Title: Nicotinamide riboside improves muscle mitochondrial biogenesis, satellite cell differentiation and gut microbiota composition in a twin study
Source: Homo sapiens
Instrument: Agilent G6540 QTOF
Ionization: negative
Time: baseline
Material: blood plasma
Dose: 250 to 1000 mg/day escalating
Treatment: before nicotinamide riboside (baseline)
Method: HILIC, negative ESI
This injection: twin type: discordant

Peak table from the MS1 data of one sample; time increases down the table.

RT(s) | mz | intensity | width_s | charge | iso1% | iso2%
151 | 684.999 | 1.1e3 | 24 | - | - | -
151 | 212.992 | 1.0e3 | 6 | - | - | -
152 | 412.993 | 1.7e3 | 54 | - | - | -
152 | 464.996 | 1.6e3 | 47 | - | - | -
152 | 498.997 | 1.6e3 | 59 | - | - | -
152 | 1033.991 | 1.5e3 | 96 | - | - | -
152 | 610.996 | 1.5e3 | 55 | - | - | -
152 | 508.993 | 1.4e3 | 45 | - | - | -
152 | 496.992 | 1.3e3 | 4 | - | - | -
152 | 664.995 | 1.2e3 | 10 | - | - | -
152 | 384.991 | 1.2e3 | 5 | - | - | -
152 | 240.988 | 1.2e3 | 16 | - | - | -
152 | 761.001 | 1.2e3 | 20 | - | - | -
152 | 835.004 | 1.2e3 | 48 | - | - | -
152 | 789.009 | 1.1e3 | 8 | - | - | -
152 | 340.997 | 1.6e3 | 51 | - | - | -
152 | 532.996 | 1.5e3 | 42 | - | - | -
152 | 438.991 | 1.4e3 | 8 | - | - | -
152 | 715.004 | 1.4e3 | 17 | - | - | -
152 | 191.020 | 1.3e3 | 7 | - | - | -
152 | 478.993 | 1.2e3 | 10 | - | - | -
152 | 242.989 | 1.1e3 | 27 | - | - | -
153 | 624.998 | 1.4e3 | 28 | - | - | -
153 | 767.000 | 1.3e3 | 24 | - | - | -
153 | 762.998 | 1.3e3 | 39 | - | - | -
153 | 626.999 | 1.3e3 | 46 | - | - | -
153 | 781.001 | 1.2e3 | 103 | - | - | -
153 | 592.996 | 1.2e3 | 21 | - | - | -
153 | 748.992 | 1.2e3 | 4 | - | - | -
153 | 799.000 | 1.1e3 | 62 | - | - | -
153 | 789.001 | 1.3e3 | 23 | - | - | -
153 | 320.992 | 1.2e3 | 6 | - | - | -
154 | 646.994 | 1.3e3 | 6 | - | - | -
154 | 857.004 | 1.0e3 | 67 | - | - | -
154 | 785.005 | 1.0e3 | 10 | - | - | -
155 | 258.998 | 1.5e3 | 43 | - | - | -
155 | 632.998 | 1.4e3 | 55 | - | - | -
155 | 614.997 | 1.4e3 | 52 | - | - | -
155 | 691.006 | 1.2e3 | 6 | - | - | -
155 | 881.003 | 1.1e3 | 22 | - | - | -
155 | 334.989 | 1.4e3 | 12 | - | - | -
155 | 530.999 | 1.4e3 | 12 | - | - | -
155 | 580.991 | 1.3e3 | 6 | - | - | -
155 | 608.994 | 1.1e3 | 9 | - | - | -
156 | 300.993 | 1.8e3 | 81 | - | - | -
156 | 514.996 | 1.6e3 | 12 | - | - | -
156 | 715.000 | 1.4e3 | 35 | - | - | -
156 | 688.997 | 1.3e3 | 13 | - | - | -
156 | 426.986 | 1.3e3 | 7 | - | - | -
156 | 496.996 | 1.3e3 | 6 | - | - | -
156 | 809.002 | 1.1e3 | 32 | - | - | -
156 | 918.999 | 1.1e3 | 12 | - | - | -
156 | 773.001 | 1.1e3 | 28 | - | - | -
156 | 540.993 | 1.5e3 | 32 | - | - | -
156 | 336.988 | 1.3e3 | 5 | - | - | -
157 | 662.998 | 1.4e3 | 25 | - | - | -
157 | 320.998 | 1.3e3 | 10 | - | - | -
157 | 336.995 | 1.3e3 | 7 | - | - | -
157 | 470.990 | 1.2e3 | 7 | - | - | -
157 | 362.985 | 1.1e3 | 2 | - | - | -
158 | 354.989 | 1.4e3 | 7 | - | - | -
158 | 284.996 | 1.4e3 | 6 | - | - | -
158 | 380.994 | 1.3e3 | 8 | - | - | -
158 | 597.005 | 1.3e3 | 5 | - | - | -
158 | 598.999 | 1.3e3 | 12 | - | - | -
158 | 643.000 | 1.2e3 | 24 | - | - | -
158 | 828.999 | 1.1e3 | 26 | - | - | -
158 | 342.988 | 1.7e3 | 73 | - | - | -
158 | 360.991 | 1.1e3 | 4 | - | - | -
158 | 446.992 | 1.1e3 | 7 | - | - | -
158 | 647.001 | 1.1e3 | 14 | - | - | -
158 | 645.002 | 1.1e3 | 6 | - | - | -
158 | 797.001 | 1.0e3 | 54 | - | - | -
159 | 422.996 | 1.5e3 | 35 | - | - | -
159 | 434.989 | 1.4e3 | 5 | - | - | -
159 | 528.989 | 1.3e3 | 7 | - | - | -
159 | 692.999 | 1.2e3 | 67 | - | - | -
159 | 462.989 | 1.1e3 | 6 | - | - | -
159 | 822.997 | 1.1e3 | 15 | - | - | -
160 | 432.997 | 1.5e3 | 14 | - | - | -
160 | 414.992 | 1.5e3 | 7 | - | - | -
160 | 244.989 | 1.4e3 | 4 | - | - | -
160 | 612.993 | 1.2e3 | 12 | - | - | -
160 | 298.997 | 1.2e3 | 9 | - | - | -
160 | 636.993 | 1.1e3 | 9 | - | - | -
160 | 248.962 | 1.6e3 | 33 | - | - | -
160 | 328.992 | 1.1e3 | 10 | - | - | -
161 | 644.995 | 1.6e3 | 12 | - | - | -
161 | 466.991 | 1.3e3 | 6 | - | - | -
161 | 302.989 | 1.3e3 | 12 | - | - | -
161 | 562.994 | 1.2e3 | 17 | - | - | -
161 | 600.997 | 1.4e3 | 50 | - | - | -
161 | 474.993 | 1.4e3 | 17 | - | - | -
161 | 506.993 | 1.4e3 | 43 | - | - | -
161 | 312.990 | 1.2e3 | 31 | - | - | -
161 | 575.001 | 1.1e3 | 12 | - | - | -
162 | 740.998 | 1.3e3 | 27 | - | - | -
162 | 665.001 | 1.2e3 | 26 | - | - | -
162 | 632.993 | 1.2e3 | 8 | - | - | -
162 | 611.003 | 1.2e3 | 12 | - | - | -
163 | 432.993 | 1.3e3 | 5 | - | - | -
163 | 779.002 | 1.2e3 | 22 | - | - | -
163 | 897.005 | 1.2e3 | 19 | - | - | -
163 | 288.994 | 1.1e3 | 11 | - | - | -
163 | 280.990 | 1.1e3 | 10 | - | - | -
163 | 468.993 | 1.5e3 | 28 | - | - | -
164 | 534.994 | 1.4e3 | 36 | - | - | -
164 | 306.997 | 1.4e3 | 8 | - | - | -
164 | 564.998 | 1.5e3 | 36 | - | - | -
164 | 328.987 | 1.3e3 | 6 | - | - | -
164 | 748.996 | 1.2e3 | 16 | - | - | -
164 | 893.003 | 1.1e3 | 35 | - | - | -
164 | 746.998 | 1.1e3 | 3 | - | - | -
164 | 304.990 | 1.0e3 | 8 | - | - | -
165 | 400.992 | 1.7e3 | 34 | - | - | -
165 | 520.994 | 1.5e3 | 35 | - | - | -
165 | 322.994 | 1.5e3 | 31 | - | - | -
165 | 844.997 | 1.2e3 | 20 | - | - | -
165 | 290.994 | 1.1e3 | 6 | - | - | -
166 | 458.991 | 1.6e3 | 24 | - | - | -
166 | 579.001 | 1.3e3 | 12 | - | - | -
166 | 700.999 | 1.2e3 | 30 | - | - | -
166 | 394.984 | 1.4e3 | 8 | - | - | -
166 | 838.998 | 1.1e3 | 17 | - | - | -
166 | 757.000 | 1.1e3 | 24 | - | - | -
166 | 240.991 | 1.0e3 | 8 | - | - | -
167 | 316.992 | 1.4e3 | 27 | - | - | -
167 | 823.006 | 1.0e3 | 22 | - | - | -
167 | 370.996 | 1.6e3 | 65 | - | - | -
167 | 354.993 | 1.3e3 | 16 | - | - | -
167 | 707.002 | 1.2e3 | 32 | - | - | -
167 | 558.993 | 1.1e3 | 8 | - | - | -
168 | 342.991 | 1.5e3 | 18 | - | - | -
168 | 306.991 | 1.4e3 | 8 | - | - | -
168 | 572.993 | 1.3e3 | 20 | - | - | -
168 | 516.992 | 1.3e3 | 6 | - | - | -
168 | 278.991 | 1.1e3 | 13 | - | - | -
168 | 815.004 | 1.1e3 | 40 | - | - | -
168 | 592.993 | 1.1e3 | 18 | - | - | -
168 | 514.992 | 1.1e3 | 7 | - | - | -
168 | 863.005 | 1.0e3 | 18 | - | - | -
168 | 252.991 | 1.0e3 | 7 | - | - | -
169 | 549.001 | 1.4e3 | 7 | - | - | -
169 | 574.994 | 1.3e3 | 10 | - | - | -
169 | 538.992 | 1.2e3 | 39 | - | - | -
169 | 304.995 | 1.2e3 | 4 | - | - | -
169 | 876.999 | 1.1e3 | 7 | - | - | -
169 | 274.993 | 1.5e3 | 15 | - | - | -
169 | 540.998 | 1.1e3 | 5 | - | - | -
170 | 384.998 | 1.3e3 | 4 | - | - | -
170 | 324.990 | 1.2e3 | 4 | - | - | -
171 | 634.997 | 1.5e3 | 58 | - | - | -
171 | 796.999 | 1.2e3 | 7 | - | - | -
171 | 366.992 | 1.5e3 | 60 | - | - | -
171 | 368.986 | 1.5e3 | 17 | - | - | -
171 | 478.994 | 1.3e3 | 29 | - | - | -
171 | 556.996 | 1.3e3 | 13 | - | - | -
171 | 598.997 | 1.3e3 | 29 | - | - | -
171 | 380.995 | 1.2e3 | 21 | - | - | -
171 | 751.006 | 1.1e3 | 42 | - | - | -
171 | 282.994 | 1.0e3 | 27 | - | - | -
171 | 573.001 | 1.0e3 | 6 | - | - | -
172 | 452.995 | 1.6e3 | 37 | - | - | -
172 | 446.996 | 1.2e3 | 11 | - | - | -
172 | 278.989 | 1.1e3 | 6 | - | - | -
172 | 388.994 | 1.5e3 | 35 | - | - | -
172 | 448.996 | 1.5e3 | 49 | - | - | -
172 | 362.995 | 1.2e3 | 10 | - | - | -
172 | 695.002 | 1.2e3 | 15 | - | - | -
172 | 496.991 | 1.1e3 | 9 | - | - | -
173 | 486.998 | 1.6e3 | 18 | - | - | -
173 | 704.999 | 1.5e3 | 29 | - | - | -
173 | 334.992 | 1.3e3 | 9 | - | - | -
173 | 228.991 | 1.1e3 | 31 | - | - | -
173 | 352.991 | 1.1e3 | 13 | - | - | -
173 | 320.994 | 1.1e3 | 31 | - | - | -
174 | 386.994 | 1.3e3 | 7 | - | - | -
174 | 738.999 | 1.1e3 | 20 | - | - | -
174 | 418.992 | 1.4e3 | 18 | - | - | -
174 | 516.999 | 1.3e3 | 7 | - | - | -
174 | 727.003 | 1.3e3 | 51 | - | - | -
174 | 444.990 | 1.3e3 | 31 | - | - | -
174 | 286.983 | 1.3e3 | 5 | - | - | -
174 | 666.998 | 1.2e3 | 28 | - | - | -
174 | 280.985 | 1.2e3 | 13 | - | - | -
174 | 682.999 | 1.1e3 | 19 | - | - | -
174 | 180.973 | 1.1e3 | 18 | - | - | -
174 | 328.992 | 1.1e3 | 12 | - | - | -
174 | 645.000 | 1.1e3 | 18 | - | - | -
175 | 462.994 | 1.3e3 | 21 | - | - | -
175 | 442.991 | 1.2e3 | 24 | - | - | -
175 | 304.990 | 1.1e3 | 17 | - | - | -
175 | 242.989 | 1.1e3 | 26 | - | - | -
175 | 957.004 | 1.0e3 | 44 | - | - | -
175 | 434.996 | 1.5e3 | 42 | - | - | -
175 | 368.990 | 1.4e3 | 6 | - | - | -
175 | 587.001 | 1.3e3 | 22 | - | - | -
175 | 510.989 | 1.3e3 | 6 | - | - | -
175 | 640.997 | 1.3e3 | 38 | - | - | -
175 | 302.991 | 1.2e3 | 12 | - | - | -
